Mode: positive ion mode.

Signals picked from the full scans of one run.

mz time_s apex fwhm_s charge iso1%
112.518 751 2.7e1 6 - -
241.888 751 2.6e1 5 - -
154.999 751 1.1e1 7 - -
163.987 751 5.6e0 4 - -
183.969 751 5.1e0 5 - -
513.427 752 6.1e0 5 - -
144.978 753 1.6e1 4 - -
110.517 753 9.1e0 4 - -
100.958 753 6.1e0 4 - -
171.991 754 5.1e0 3 - -
182.966 755 2.8e1 3 - -
128.953 755 2.0e1 15 - -
556.428 755 1.3e1 5 - -
445.307 755 8.1e0 4 - -
111.520 755 4.2e1 32 - -
178.987 756 7.1e0 4 - -
149.021 756 3.9e1 6 - -
143.963 756 3.4e1 5 - -
140.954 756 1.4e1 9 - -
112.965 756 7.1e0 4 - -
185.984 756 6.1e0 5 - -
143.961 758 3.8e1 32 - -
115.964 758 2.1e1 4 - -
141.958 758 3.5e1 6 - -
130.009 758 9.1e0 4 - -
124.960 759 8.1e0 6 - -
157.998 759 1.9e1 8 - -
146.990 759 5.1e0 6 - -
101.967 759 5.1e0 7 - -
102.089 759 5.1e0 3 - -
140.999 760 3.2e1 11 - -
241.882 760 2.5e1 4 - -
517.366 760 1.2e1 7 - -
113.965 761 3.2e1 30 - -
112.517 761 2.8e1 13 - -
117.961 761 1.3e1 5 - -
125.965 762 1.3e1 6 - -
101.072 762 1.3e1 10 - -
154.965 762 1.1e1 4 - -
112.965 762 7.1e0 7 - -
245.885 762 1.1e1 5 - -
201.975 762 6.1e0 3 - -
256.917 763 9.1e0 6 - -
159.981 763 5.1e0 5 - -
267.917 763 5.1e0 4 - -
165.985 764 1.6e1 6 - -
146.985 764 6.1e0 4 - -
158.004 765 2.1e1 6 - -
100.960 765 1.3e1 5 - -
125.962 765 8.1e0 6 - -
114.020 765 7.4e0 9 - -
100.011 766 1.7e1 12 - -
138.972 766 1.2e1 9 - -
101.009 766 9.0e0 3 - -
130.003 766 8.1e0 4 - -
286.903 766 7.1e0 4 - -
380.332 766 6.1e0 5 - -
284.905 767 8.1e0 3 - -
159.970 767 7.1e0 7 - -
445.303 767 5.1e0 4 - -
110.523 767 5.3e0 8 - -
364.335 767 5.1e0 4 - -
100.509 769 4.7e1 74 - -
243.884 769 2.4e1 5 - -
101.507 769 1.2e1 32 - -
111.968 769 7.1e0 4 - -
430.316 769 1.2e1 7 - -
473.347 770 1.4e1 4 - -
100.955 770 6.5e0 6 - -
241.885 771 2.6e1 3 - -
140.957 771 1.1e1 4 - -
102.126 771 7.1e0 5 - -
489.261 771 1.4e1 8 - -
110.019 772 2.7e1 7 - -
244.884 772 5.1e0 5 - -
115.966 773 3.3e1 17 - -
153.984 773 6.9e0 5 - -
110.516 773 6.1e0 4 - -
401.298 773 6.1e0 4 - -
102.033 773 5.1e0 4 - -
145.952 773 2.0e1 6 - -
509.281 774 3.0e1 5 - -
183.960 774 6.1e0 5 - -
184.990 775 4.2e1 7 - -
165.989 775 1.6e1 9 1 19
182.968 775 3.1e1 5 - -
110.017 775 2.7e1 12 - -
130.964 775 1.1e1 4 - -
531.272 776 1.2e1 3 - -
115.968 777 2.8e1 4 - -
363.311 777 2.2e1 4 - -
140.996 777 3.2e1 13 - -
158.005 778 1.7e1 6 - -
102.090 778 6.1e0 5 - -
334.300 779 7.1e0 3 - -
128.953 780 1.4e1 12 - -
531.294 780 7.1e0 4 - -
140.962 780 1.1e1 6 - -
385.286 781 2.1e1 5 - -
366.374 781 1.8e1 7 - -
142.991 781 1.3e1 4 - -
130.969 781 9.6e0 3 - -
128.947 782 1.0e1 4 - -
243.880 782 1.6e1 2 - -
114.017 782 7.4e0 4 - -
158.962 783 3.7e1 9 - -
182.963 784 3.5e1 4 - -
385.292 784 1.8e1 6 - -
223.989 784 1.6e1 5 - -
111.520 785 4.4e1 21 - -
186.979 786 3.2e1 4 - -
125.963 786 1.0e1 6 - -
117.957 787 1.2e1 5 - -
114.020 787 7.7e0 3 - -
124.959 787 6.1e0 7 - -
144.979 788 8.1e0 6 - -
243.887 788 3.1e1 9 - -
570.440 788 8.4e0 6 - -
114.014 790 8.1e0 3 - -
113.964 790 2.8e1 13 - -
353.268 790 1.7e1 3 - -
244.882 790 6.1e0 3 - -
156.993 792 1.4e1 7 - -
185.989 792 1.0e1 5 - -
100.962 792 8.1e0 3 - -
417.230 792 7.1e0 3 - -
110.019 792 2.8e1 65 - -
101.506 792 1.3e1 6 - -
156.989 792 1.2e1 4 - -
243.882 793 3.7e1 6 - -
117.961 793 1.2e1 4 - -
142.995 793 1.7e1 4 - -
284.918 793 1.4e1 6 - -
138.977 793 1.2e1 14 - -
424.353 793 7.1e0 5 - -
158.963 795 3.7e1 12 - -
245.878 795 1.3e1 6 - -
149.018 795 5.1e0 4 - -
145.961 796 1.6e1 4 - -
179.000 797 6.1e0 3 - -
149.026 798 6.1e0 3 - -
101.011 798 1.0e1 4 - -
100.958 799 7.1e0 6 - -
243.886 799 3.1e1 4 - -
482.391 799 1.3e1 5 - -
114.013 799 9.1e0 4 - -
141.960 800 2.9e1 7 - -
100.011 800 2.5e1 7 - -
165.985 801 2.1e1 13 - -
284.914 801 1.5e1 10 - -
243.892 802 3.2e1 3 - -
149.024 802 7.1e0 4 - -
143.963 802 4.8e1 7 - -
140.996 803 4.1e1 5 - -
138.975 803 1.4e1 8 - -
137.968 803 1.0e1 6 - -
215.902 803 6.1e0 5 - -
158.005 804 9.1e0 3 - -
159.967 804 5.1e0 3 - -
158.967 805 3.0e1 6 - -
128.951 805 1.1e1 7 - -
153.956 805 9.1e0 5 - -
144.981 806 1.3e1 12 - -
102.082 806 5.1e0 3 - -
101.072 806 1.8e1 17 - -
101.510 806 1.1e1 5 - -
145.952 807 2.0e1 3 - -
111.521 807 5.2e1 25 - -
186.978 807 3.4e1 4 - -
487.352 807 1.2e1 5 - -
156.990 808 1.0e1 6 - -
466.401 808 9.1e0 5 - -
102.512 808 5.1e0 3 - -
243.890 808 3.4e1 6 - -
512.400 808 7.1e0 4 - -
417.249 809 1.1e1 4 - -
101.966 809 7.1e0 8 - -
125.967 809 1.3e1 6 - -
113.015 810 2.9e1 11 - -
244.895 810 1.0e1 5 - -
102.128 810 7.6e0 8 - -
165.989 811 2.1e1 14 - -
465.379 811 1.0e1 3 - -
178.988 811 9.1e0 6 - -
130.969 812 8.1e0 4 - -
154.970 813 1.8e1 4 - -
138.975 813 1.3e1 8 - -
578.190 813 1.2e1 4 - -
526.419 813 1.2e1 3 - -
100.956 813 9.1e0 8 - -
435.278 813 5.1e0 4 - -
184.988 814 5.2e1 6 - -
491.264 814 3.5e1 3 - -
473.264 814 2.0e1 11 - -
284.909 814 1.6e1 4 - -
117.967 814 1.0e1 4 - -
467.269 814 1.0e1 4 - -
492.277 814 1.0e1 4 - -
443.327 814 1.5e1 8 - -
100.014 814 1.3e1 5 - -
